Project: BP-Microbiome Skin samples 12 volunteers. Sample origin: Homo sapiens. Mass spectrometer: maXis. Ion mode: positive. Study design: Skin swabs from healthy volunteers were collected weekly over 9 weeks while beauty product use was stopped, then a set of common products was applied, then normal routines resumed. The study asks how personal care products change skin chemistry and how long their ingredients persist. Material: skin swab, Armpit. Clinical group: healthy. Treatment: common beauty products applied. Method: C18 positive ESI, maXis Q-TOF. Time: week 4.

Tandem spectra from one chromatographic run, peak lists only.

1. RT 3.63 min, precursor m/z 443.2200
[121.101,0.227 130.048,0.623 155.054,0.231 177.035,0.254 189.006,0.331 192.044,0.227 203.052,0.285 215.055,0.238 226.108,0.238 329.115,0.762 329.173,0.304 375.244,0.273 441.201,0.419 443.217,1.000]

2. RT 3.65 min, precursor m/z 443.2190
[97.068,0.253 103.074,0.735 104.079,0.257 117.090,0.292 147.077,0.253 177.040,0.253 200.101,0.289 226.094,0.289 268.920,0.249 329.117,0.830 330.118,0.455 331.199,0.324 356.118,0.245 443.217,1.000]

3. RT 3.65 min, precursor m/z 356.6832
[104.106,1.000 116.017,0.368 141.069,0.333 149.095,0.345 172.082,0.433 181.011,0.333 184.073,0.713 238.124,0.333 239.148,0.386 241.109,0.485 258.109,0.345 300.129,0.404 349.680,0.351 356.687,0.819]

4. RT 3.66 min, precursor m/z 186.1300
[125.986,0.134 127.039,0.123 127.093,0.243 140.994,0.111 144.077,0.129 163.018,0.169 163.113,1.000 163.935,0.149 164.121,0.214 169.973,0.143 171.100,0.140 172.977,0.129 181.126,0.334 186.127,0.548]

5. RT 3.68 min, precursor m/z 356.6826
[79.053,0.381 104.104,0.635 112.039,0.365 177.117,0.376 184.072,1.000 188.037,0.365 196.076,0.386 199.043,0.392 248.120,0.413 258.125,0.376 301.132,0.428 305.164,0.407 347.673,0.635 356.686,0.789]

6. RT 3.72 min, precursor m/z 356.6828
[106.063,0.256 151.077,0.218 170.101,0.211 180.143,0.239 184.073,1.000 199.040,0.242 208.070,0.203 235.076,0.228 239.138,0.232 258.107,0.333 300.136,0.207 330.296,0.232 347.683,0.232 356.686,0.211]

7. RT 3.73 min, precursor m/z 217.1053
[95.083,0.481 103.057,0.437 118.082,0.489 122.024,0.407 137.031,0.296 140.077,0.407 170.119,0.304 174.954,0.252 175.094,0.400 183.106,0.326 188.124,0.355 192.951,0.504 199.234,0.141 217.105,1.000]

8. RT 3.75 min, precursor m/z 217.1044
[92.874,0.173 102.065,0.156 125.086,0.121 139.072,0.170 141.096,0.173 157.105,0.150 174.104,0.138 183.101,0.193 193.001,0.187 193.988,0.147 217.103,1.000]

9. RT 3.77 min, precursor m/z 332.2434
[97.102,0.177 116.014,0.535 131.004,0.187 144.012,0.244 144.044,0.184 144.101,0.339 162.022,0.285 179.043,0.206 248.249,0.171 250.760,0.174 297.151,0.212 314.679,0.228 318.174,0.671 332.244,1.000]

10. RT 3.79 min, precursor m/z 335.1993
[115.077,0.283 118.010,0.320 144.015,0.351 162.020,1.000 179.051,0.268 203.105,0.325 217.139,0.371 233.193,0.325 277.025,0.289 288.082,0.320 318.175,0.583 331.258,0.299 333.252,0.613 335.204,0.505]

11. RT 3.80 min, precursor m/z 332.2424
[83.087,0.151 85.028,0.255 110.112,0.131 144.040,0.136 145.050,0.299 149.063,0.143 159.012,0.124 162.027,0.180 167.071,0.134 206.953,0.119 255.165,0.107 275.116,0.119 291.123,0.134 332.244,1.000]

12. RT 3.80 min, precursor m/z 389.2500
[86.095,0.190 149.024,0.193 185.083,0.200 185.132,0.220 205.135,0.200 231.091,0.227 249.054,0.207 274.112,0.342 291.924,0.217 331.942,0.220 352.121,0.193 369.139,0.200 387.256,0.373 389.251,1.000]

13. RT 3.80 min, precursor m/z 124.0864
[107.067,0.297 124.086,1.000]

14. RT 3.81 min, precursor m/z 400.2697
[81.068,0.106 95.084,0.192 117.088,0.091 124.050,0.096 124.081,0.093 144.100,0.118 145.052,0.335 145.110,0.116 166.070,0.120 197.152,0.109 379.051,0.103 396.442,0.104 398.169,0.120 400.269,1.000]

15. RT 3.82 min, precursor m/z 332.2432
[85.032,0.196 102.053,0.175 102.089,0.181 103.039,0.211 137.059,0.193 144.041,0.184 184.831,0.196 187.136,0.184 209.121,0.190 234.117,0.178 242.070,0.181 271.079,0.196 273.163,0.272 332.240,1.000]

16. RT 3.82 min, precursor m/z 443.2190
[162.022,0.304 169.107,0.304 174.156,0.244 217.080,0.244 245.089,0.248 245.170,0.264 247.166,0.452 254.831,0.232 268.053,0.228 329.118,0.372 350.089,0.312 380.837,0.268 405.493,0.312 443.218,1.000]

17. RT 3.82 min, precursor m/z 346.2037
[99.078,0.315 109.096,0.292 151.111,0.381 152.071,0.393 162.023,1.000 195.175,0.310 207.176,0.315 211.175,0.292 225.075,0.298 225.184,0.375 227.102,0.286 258.871,0.292 279.154,0.327 291.191,0.464]

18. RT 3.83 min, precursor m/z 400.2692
[97.104,0.074 99.081,0.087 120.090,0.073 151.146,0.077 163.150,0.083 175.144,0.069 179.140,0.119 250.097,0.070 323.185,0.068 324.193,0.082 340.023,0.078 386.186,0.074 396.149,0.095 400.268,1.000]

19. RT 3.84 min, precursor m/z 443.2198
[131.088,0.244 149.103,0.247 179.052,0.244 228.115,0.272 247.173,0.444 265.175,0.380 266.182,0.341 317.120,0.237 331.156,0.229 340.192,0.215 364.726,0.254 377.149,0.222 406.747,0.219 443.217,1.000]

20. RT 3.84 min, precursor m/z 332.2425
[78.014,0.223 85.032,0.219 103.043,0.254 144.107,0.431 149.064,0.227 212.173,0.289 237.003,0.219 253.139,0.192 256.070,0.250 288.936,0.196 314.154,0.246 316.186,0.273 318.176,0.289 332.241,1.000]

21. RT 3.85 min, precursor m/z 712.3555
[104.107,0.343 162.052,0.190 183.104,0.202 184.075,0.459 193.086,0.224 207.067,0.190 303.125,0.194 312.008,0.213 366.882,0.235 503.844,0.194 630.118,0.228 696.332,0.209 710.387,0.183 712.360,1.000]

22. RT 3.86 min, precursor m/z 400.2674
[157.098,0.166 179.144,0.169 197.155,0.176 231.161,0.209 243.160,0.182 265.110,0.195 265.145,0.166 331.214,0.248 338.405,0.195 366.212,0.179 367.202,0.172 382.111,0.195 384.196,0.172 400.269,1.000]

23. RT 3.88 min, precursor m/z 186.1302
[93.037,0.220 97.047,0.170 97.993,0.170 125.102,0.182 128.951,0.208 132.069,0.189 145.105,0.383 146.105,0.269 163.081,0.201 163.115,1.000 164.129,0.182 181.129,0.208 181.986,0.227 186.130,0.402]

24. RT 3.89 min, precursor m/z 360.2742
[80.970,0.406 97.027,0.406 127.073,0.452 162.021,0.671 176.980,0.465 179.049,0.516 184.073,1.000 202.120,0.400 259.116,0.406 260.166,0.445 270.157,0.445 301.111,0.439 338.131,0.400 360.273,0.832]

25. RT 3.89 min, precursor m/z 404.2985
[97.113,0.259 100.074,0.268 117.894,0.303 129.093,0.285 139.110,0.237 144.101,0.254 162.021,0.298 182.161,0.228 202.997,0.263 272.075,0.232 327.660,0.290 364.847,0.294 402.286,0.377 404.299,1.000]

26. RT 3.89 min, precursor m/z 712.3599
[104.104,0.301 125.000,0.388 177.088,0.563 184.069,0.552 195.072,0.339 319.195,0.350 353.190,0.344 377.003,0.339 429.186,0.394 543.096,0.312 602.015,0.290 651.326,0.323 695.356,0.295 712.356,1.000]

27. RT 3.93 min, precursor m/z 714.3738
[104.105,0.189 184.073,1.000 186.080,0.202 255.062,0.202 258.110,0.179 271.144,0.202 403.973,0.202 466.939,0.231 472.735,0.192 532.021,0.192 588.051,0.176 696.379,0.208 711.431,0.192 714.376,0.821]

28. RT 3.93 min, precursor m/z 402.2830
[100.050,0.279 130.046,0.442 157.088,0.258 159.072,0.290 159.107,0.321 169.992,0.395 189.176,0.311 205.154,0.263 213.112,0.290 223.114,0.268 232.002,0.258 233.119,0.253 333.091,0.279 402.282,1.000]

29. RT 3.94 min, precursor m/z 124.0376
[84.041,0.857 103.041,1.000 105.069,0.870 108.044,0.649 124.035,0.792 124.038,0.740]

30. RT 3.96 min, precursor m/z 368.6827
[80.949,0.330 97.062,0.315 104.109,0.883 105.069,0.903 111.078,0.345 145.062,0.345 170.132,0.340 184.072,1.000 203.093,0.359 255.034,0.340 258.104,0.325 267.166,0.345 327.193,0.340 368.682,0.597]

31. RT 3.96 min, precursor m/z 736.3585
[104.111,0.278 133.062,0.211 187.074,0.218 231.058,0.207 262.086,0.226 375.252,0.207 377.269,0.214 450.181,0.290 536.243,0.241 551.178,0.207 553.292,0.263 677.285,0.417 715.376,0.207 736.360,1.000]

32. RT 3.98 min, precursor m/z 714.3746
[104.107,0.162 184.073,0.805 185.074,0.072 199.046,0.069 335.249,0.073 379.171,0.074 397.178,0.069 473.971,0.088 491.194,0.079 563.543,0.070 655.289,0.073 679.347,0.088 698.369,0.079 714.372,1.000]

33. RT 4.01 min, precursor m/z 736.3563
[104.106,0.302 123.040,0.286 184.071,0.271 195.097,0.281 218.994,0.333 285.080,0.292 321.190,0.359 335.173,0.339 510.972,0.302 553.278,0.328 578.114,0.318 589.131,0.339 677.282,0.708 736.356,1.000]

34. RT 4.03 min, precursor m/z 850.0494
[205.044,0.185 213.025,0.175 247.010,0.222 275.968,0.191 334.115,0.188 397.071,0.178 431.954,0.185 503.054,0.169 563.979,0.172 621.064,0.169 676.004,0.178 807.996,1.000 808.997,0.228 850.048,0.265]

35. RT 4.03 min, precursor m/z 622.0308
[87.044,0.516 113.043,0.492 133.088,0.976 137.061,0.548 155.097,0.603 155.133,0.683 177.108,1.000 221.153,0.548 243.154,0.556 278.181,0.524 287.070,0.540 298.162,0.683 325.021,0.508 569.363,0.516]

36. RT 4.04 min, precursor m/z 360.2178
[104.108,0.951 116.019,0.486 157.063,0.599 162.021,0.831 164.027,0.578 173.972,0.451 184.075,1.000 185.121,0.486 193.086,0.479 258.110,0.458 269.177,0.796 307.188,0.514 344.178,0.655 358.194,0.810]

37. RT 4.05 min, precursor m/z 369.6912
[104.109,0.222 147.116,0.106 162.021,0.169 179.051,0.139 184.073,1.000 203.028,0.106 203.102,0.112 224.118,0.104 239.143,0.219 250.043,0.113 285.220,0.166 359.261,0.107 360.692,0.152 369.694,0.236]

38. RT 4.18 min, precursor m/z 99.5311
[82.014,1.000 97.987,0.581]

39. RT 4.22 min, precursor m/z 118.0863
[108.036,0.136 118.086,1.000]

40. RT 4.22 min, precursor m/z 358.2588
[85.031,0.051 104.106,0.092 137.133,0.102 145.050,0.050 162.020,0.058 184.075,0.046 269.175,0.054 299.179,0.072 312.187,0.052 323.171,0.051 325.204,0.046 335.173,0.051 350.692,0.052 358.260,1.000]

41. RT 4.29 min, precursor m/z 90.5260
[88.022,1.000]

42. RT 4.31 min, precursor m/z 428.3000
[99.078,0.211 144.098,0.147 150.135,0.147 182.126,0.142 225.204,0.151 241.137,0.140 247.169,0.128 255.216,0.158 295.211,0.167 297.233,0.163 336.418,0.140 395.207,0.140 409.192,0.135 428.300,1.000]

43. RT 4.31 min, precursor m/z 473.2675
[99.087,0.266 111.040,0.214 123.113,0.240 171.116,0.214 193.153,0.234 241.078,0.243 277.219,0.503 309.188,0.234 345.148,0.243 352.226,0.263 429.154,0.227 456.235,0.309 471.281,0.253 473.270,1.000]

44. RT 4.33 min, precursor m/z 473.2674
[97.106,0.114 107.087,0.141 133.095,0.125 144.975,0.118 162.023,0.224 163.110,0.188 164.111,0.154 164.919,0.237 179.055,0.226 179.145,0.233 201.129,0.139 277.215,0.170 456.230,0.183 473.267,1.000]

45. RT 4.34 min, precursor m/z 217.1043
[134.137,0.120 135.944,0.194 136.109,0.320 172.996,0.314 183.133,0.286 193.097,0.417 199.133,0.257 217.103,1.000]

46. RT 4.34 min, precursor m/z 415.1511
[101.055,0.770 142.936,0.678 143.091,0.920 145.105,0.782 164.124,0.770 193.117,0.758 235.167,0.758 344.311,0.758 354.185,0.989 355.196,0.655 413.211,0.667 413.257,0.736 413.377,0.667 415.147,1.000]

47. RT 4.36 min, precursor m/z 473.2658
[75.907,0.211 93.032,0.269 99.078,0.366 105.089,0.285 121.060,0.255 161.138,0.419 162.022,0.275 259.205,0.265 261.214,0.211 277.217,0.235 284.134,0.225 359.157,0.289 471.246,0.322 473.265,1.000]

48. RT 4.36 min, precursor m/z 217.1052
[93.068,0.403 174.970,0.275 199.138,0.101 201.017,0.141 201.143,0.389 202.909,0.107 208.770,0.181 217.104,1.000]

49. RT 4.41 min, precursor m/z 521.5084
[89.061,0.738 148.002,0.766 191.045,0.454 367.156,0.418 396.243,0.546 465.284,0.646 466.295,0.489 484.301,0.518 486.260,1.000 504.282,0.652 507.484,0.475 509.988,0.454 519.257,0.631 519.300,0.511]

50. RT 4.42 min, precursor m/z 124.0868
[81.000,0.232 88.916,0.139 107.067,0.311 124.085,1.000]

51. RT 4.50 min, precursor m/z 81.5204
[79.018,1.000]

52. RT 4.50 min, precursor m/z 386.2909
[117.092,0.339 122.026,0.258 129.066,0.283 151.114,0.258 165.052,0.283 183.007,0.331 205.081,0.236 211.118,0.236 247.088,0.271 267.200,0.481 301.204,0.262 372.312,0.271 384.276,0.292 386.290,1.000]

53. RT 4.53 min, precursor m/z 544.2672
[89.060,0.365 102.073,0.215 111.046,0.229 155.106,0.237 220.010,0.222 244.921,0.211 295.183,0.190 295.983,0.237 358.180,0.233 407.481,0.240 486.289,0.247 489.301,0.219 498.492,0.219 544.267,1.000]

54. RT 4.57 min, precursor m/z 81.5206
[79.018,1.000]

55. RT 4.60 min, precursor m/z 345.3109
[113.062,0.256 134.089,0.308 141.091,0.272 147.116,0.292 149.066,0.451 169.050,0.369 199.110,0.313 201.121,0.297 240.231,1.000 259.998,0.267 293.219,0.277 328.212,0.344 343.175,0.246 345.315,0.641]

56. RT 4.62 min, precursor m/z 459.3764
[119.088,0.235 158.914,0.205 166.131,0.197 249.161,0.243 291.157,0.205 299.241,0.216 319.223,0.208 321.226,0.208 338.309,0.286 339.228,0.220 356.316,0.884 357.320,0.286 368.861,0.224 459.375,1.000]

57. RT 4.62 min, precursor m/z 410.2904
[85.027,0.096 86.095,0.110 101.059,0.108 111.050,0.081 115.113,0.144 135.081,0.083 170.155,0.084 171.139,0.098 219.209,0.091 243.207,0.083 291.106,0.088 330.162,0.081 349.193,0.088 410.287,1.000]

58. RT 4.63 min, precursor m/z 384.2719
[109.100,0.578 132.102,0.586 137.150,0.595 179.184,0.689 182.080,0.457 211.068,0.457 265.174,0.483 282.239,0.509 288.906,0.491 294.992,0.543 352.041,0.474 367.278,0.578 379.179,0.440 384.275,1.000]

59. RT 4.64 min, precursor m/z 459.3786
[85.026,0.831 133.106,0.944 137.063,0.803 169.153,0.803 204.126,0.887 208.081,0.887 263.203,0.873 277.125,0.859 321.215,0.859 356.316,0.986 356.392,1.000 375.218,0.887 377.327,0.873 413.231,0.817]

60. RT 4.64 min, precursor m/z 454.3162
[85.026,0.312 119.086,0.244 135.115,0.302 136.004,0.346 233.075,0.239 276.903,0.302 292.995,0.244 352.018,0.346 358.865,0.288 382.056,0.317 415.157,0.259 417.212,0.283 451.278,0.254 454.313,1.000]

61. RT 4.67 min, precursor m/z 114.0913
[97.066,0.250 114.093,1.000]

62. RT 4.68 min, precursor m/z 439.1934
[107.087,0.262 117.094,0.255 131.050,0.210 136.011,0.303 225.161,0.277 255.217,0.221 257.217,0.229 281.220,0.285 304.213,0.270 332.231,0.221 340.210,0.217 416.864,0.232 437.249,0.464 439.197,1.000]

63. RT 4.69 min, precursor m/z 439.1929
[140.069,0.205 142.943,0.195 144.113,0.191 232.917,0.198 242.213,0.218 281.237,0.198 304.362,0.195 324.251,0.188 326.943,0.198 379.194,0.282 383.655,0.195 396.006,0.245 414.000,0.181 439.195,1.000]

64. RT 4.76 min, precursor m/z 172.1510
[97.098,0.093 100.078,0.115 114.091,0.249 128.108,0.301 129.110,0.156 132.099,0.093 140.105,0.090 142.120,0.161 150.116,0.095 154.124,0.087 156.141,0.098 161.130,0.103 168.136,0.112 172.151,1.000]

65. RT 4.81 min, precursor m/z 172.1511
[84.955,0.107 113.100,0.176 126.089,0.212 126.111,0.064 128.106,0.362 129.110,0.109 131.927,0.105 131.968,0.099 132.005,0.116 142.122,0.227 142.144,0.099 154.117,0.054 168.133,0.083 172.151,1.000]

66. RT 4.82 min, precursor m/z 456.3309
[99.078,0.178 105.069,0.178 121.103,0.144 135.042,0.165 139.117,0.131 145.054,0.141 231.167,0.131 329.177,0.141 337.104,0.149 356.910,0.144 357.338,0.160 370.213,0.181 402.477,0.154 456.329,1.000]

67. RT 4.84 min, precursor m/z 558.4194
[80.055,0.473 89.056,0.348 102.071,0.413 117.092,1.000 118.093,0.337 181.046,0.332 228.154,0.359 235.079,0.375 290.144,0.391 345.866,0.359 422.010,0.386 423.032,0.348 541.397,0.543 555.288,0.332]

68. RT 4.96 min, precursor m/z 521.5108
[115.079,0.679 125.098,1.000 259.082,0.741 271.151,0.766 303.240,0.617 337.101,0.753 372.988,0.716 387.250,0.852 390.189,0.667 437.114,0.642 503.322,0.655 513.181,0.630 519.244,0.766 519.319,0.902]

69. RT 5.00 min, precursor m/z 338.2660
[117.090,0.230 161.067,0.291 169.117,0.165 179.104,0.176 203.181,0.149 252.059,0.130 268.216,0.165 269.102,0.272 277.876,0.268 282.796,0.088 338.262,1.000]

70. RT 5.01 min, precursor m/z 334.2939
[113.066,0.746 116.013,0.791 120.066,0.687 139.105,0.761 149.062,0.716 151.146,0.895 163.150,0.941 199.107,1.000 239.193,0.732 264.194,0.672 302.334,0.508 302.946,0.508 316.296,0.866 319.284,0.881]

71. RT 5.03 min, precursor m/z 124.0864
[83.058,0.308 124.084,1.000]

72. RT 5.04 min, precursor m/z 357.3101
[163.079,0.060 163.145,0.076 189.110,0.071 197.191,0.118 211.045,0.069 213.182,0.056 254.127,0.061 254.248,1.000 255.250,0.417 285.040,0.062 297.209,0.122 298.131,0.056 318.176,0.079 340.027,0.060]

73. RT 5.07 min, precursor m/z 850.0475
[99.045,0.322 182.964,0.261 299.940,0.296 308.877,0.342 318.854,0.292 327.984,0.292 372.949,0.317 454.167,0.281 460.075,0.266 470.279,0.281 586.957,0.322 789.072,0.266 808.003,0.774 850.045,1.000]

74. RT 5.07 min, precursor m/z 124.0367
[82.029,0.836 124.041,1.000]

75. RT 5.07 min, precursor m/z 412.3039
[82.948,0.874 91.058,0.552 109.100,0.747 110.070,0.586 125.055,0.667 151.114,0.805 187.027,0.598 188.995,1.000 204.186,0.610 284.007,0.575 311.122,0.655 328.838,0.598 372.082,0.678 395.314,0.678]

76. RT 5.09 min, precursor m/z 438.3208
[81.070,0.079 97.064,0.086 99.080,0.086 135.116,0.092 173.001,0.078 255.228,0.078 259.213,0.161 289.257,0.081 294.235,0.078 297.778,0.118 311.156,0.082 333.011,0.079 398.015,0.087 438.321,1.000]

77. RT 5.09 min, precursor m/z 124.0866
[123.056,0.189 123.078,0.185 124.037,0.456 124.087,1.000]

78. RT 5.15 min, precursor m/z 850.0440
[289.132,0.219 329.798,0.260 346.975,0.240 442.922,0.215 486.219,0.240 493.121,0.248 523.946,0.219 563.964,0.293 666.292,0.232 675.966,0.342 807.997,1.000 810.001,0.252 840.952,0.256 850.047,0.622]

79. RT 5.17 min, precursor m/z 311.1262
[95.050,0.331 99.053,0.241 101.057,0.319 142.941,0.663 190.842,0.235 219.188,0.211 255.123,0.307 260.030,0.283 275.199,0.223 277.101,0.265 287.118,0.253 293.192,0.295 309.167,0.331 311.130,1.000]

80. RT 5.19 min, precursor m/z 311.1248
[118.084,0.287 136.954,0.293 142.942,0.280 176.068,0.320 209.077,0.440 210.154,0.360 227.125,0.320 233.175,0.133 238.898,0.287 267.185,0.267 294.279,0.440 300.091,0.327 309.223,0.347 311.122,1.000]

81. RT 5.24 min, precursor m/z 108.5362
[77.924,0.790 86.008,0.869 95.013,1.000]

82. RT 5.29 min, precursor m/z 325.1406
[80.950,0.267 83.086,0.367 98.985,0.257 140.070,0.324 142.937,0.719 166.085,0.257 168.149,0.238 219.144,0.314 246.248,0.281 251.135,0.367 265.178,0.229 282.047,0.267 285.274,0.243 325.142,1.000]

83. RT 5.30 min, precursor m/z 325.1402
[85.026,0.277 142.937,0.306 161.064,0.262 167.178,0.296 174.978,0.214 221.008,0.219 229.215,0.209 242.042,0.277 247.088,0.204 247.241,0.257 308.189,0.223 309.181,0.296 323.163,0.223 325.142,1.000]

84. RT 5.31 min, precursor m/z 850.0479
[74.906,0.242 96.922,0.196 185.208,0.174 206.122,0.171 266.192,0.193 293.168,0.193 348.109,0.196 376.220,0.208 433.973,0.202 437.188,0.460 523.991,0.174 527.332,0.189 807.997,1.000 809.002,0.397]

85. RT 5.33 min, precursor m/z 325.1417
[125.095,0.335 142.939,0.390 144.935,0.281 186.164,0.469 195.114,0.348 205.124,0.408 225.120,0.360 267.166,0.287 267.270,0.171 293.083,0.079 307.175,0.128 323.153,0.110 323.179,0.335 325.138,1.000]

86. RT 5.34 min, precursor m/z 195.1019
[95.048,0.180 121.029,0.180 135.044,0.172 136.073,0.288 149.058,0.144 167.069,0.572 169.081,0.248 179.104,0.116 179.219,0.024 190.965,0.336 195.099,1.000]

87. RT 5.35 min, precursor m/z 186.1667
[85.099,0.082 113.085,0.088 114.094,0.252 127.033,0.082 128.107,0.354 129.116,0.088 142.121,0.174 144.098,0.079 155.974,0.079 156.138,0.085 168.134,0.144 170.152,0.078 182.150,0.090 186.167,1.000]

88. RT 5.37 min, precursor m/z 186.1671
[85.102,0.099 101.079,0.122 126.093,0.141 128.106,0.451 142.122,0.207 143.112,0.140 145.102,0.101 148.051,0.119 154.120,0.105 156.140,0.197 159.090,0.113 168.139,0.111 180.023,0.107 186.167,1.000]

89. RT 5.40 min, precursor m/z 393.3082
[109.102,0.031 126.053,0.140 127.109,0.032 142.948,0.033 268.269,0.097 290.243,0.126 295.214,0.030 310.038,0.030 335.224,0.032 335.304,0.267 336.311,0.041 353.143,0.037 364.191,0.031 393.309,1.000]

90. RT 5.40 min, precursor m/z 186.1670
[99.078,0.083 101.083,0.096 114.090,0.164 127.151,0.107 128.107,0.424 129.089,0.096 130.107,0.113 135.116,0.101 140.994,0.080 142.122,0.178 143.125,0.172 156.143,0.096 161.966,0.078 186.169,1.000]

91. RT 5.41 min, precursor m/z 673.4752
[175.132,0.110 183.101,0.056 240.126,0.067 295.703,0.062 335.306,0.076 340.174,0.059 386.859,0.055 393.310,1.000 394.310,0.297 396.327,0.054 619.119,0.054 631.396,0.059 641.330,0.055 657.480,0.056]
